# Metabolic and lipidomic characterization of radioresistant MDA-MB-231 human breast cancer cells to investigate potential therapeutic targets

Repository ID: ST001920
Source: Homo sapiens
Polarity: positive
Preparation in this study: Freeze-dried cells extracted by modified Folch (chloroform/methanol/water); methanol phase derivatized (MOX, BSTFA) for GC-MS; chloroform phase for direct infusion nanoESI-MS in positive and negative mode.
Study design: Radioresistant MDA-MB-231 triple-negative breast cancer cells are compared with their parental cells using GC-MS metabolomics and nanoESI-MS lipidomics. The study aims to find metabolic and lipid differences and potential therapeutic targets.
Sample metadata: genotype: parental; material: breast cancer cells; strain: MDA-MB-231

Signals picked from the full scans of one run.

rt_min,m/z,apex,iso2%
1.51,1009.8,3.1e4,-
1.51,1035.6,2.6e4,-
1.51,585.1,2.5e4,-
1.51,833.0,2.1e4,-
1.51,809.7,2.1e4,-
1.51,811.4,2.5e4,-
1.51,1169.4,2.3e4,-
1.51,671.3,2.1e4,-
1.51,608.3,1.9e4,-
1.51,632.8,1.9e4,-
1.52,562.7,3.5e4,-
1.52,792.6,2.1e4,-
1.52,824.9,2.1e4,-
1.52,616.8,1.8e4,-
1.52,762.5,2.8e4,-
1.52,598.5,2.2e4,-
1.52,774.5,2.1e4,-
1.52,833.3,2.0e4,-
1.52,759.9,2.6e4,-
1.52,718.7,2.5e4,-
1.52,532.4,2.3e4,-
1.52,575.7,2.1e4,-
1.52,579.7,2.0e4,-
1.52,775.7,1.9e4,-
1.52,1044.0,1.8e4,-
1.52,681.1,3.0e4,-
1.52,593.0,2.6e4,-
1.52,795.9,2.3e4,-
1.52,564.5,2.3e4,-
1.52,811.7,2.0e4,-
1.53,703.5,2.6e4,-
1.53,576.2,2.4e4,-
1.53,730.5,1.9e4,-
1.53,922.3,1.9e4,-
1.53,578.5,3.4e4,-
1.53,808.8,2.2e4,-
1.53,627.1,1.7e4,-
1.53,782.5,3.1e4,-
1.53,815.2,2.7e4,-
1.53,808.6,2.6e4,-
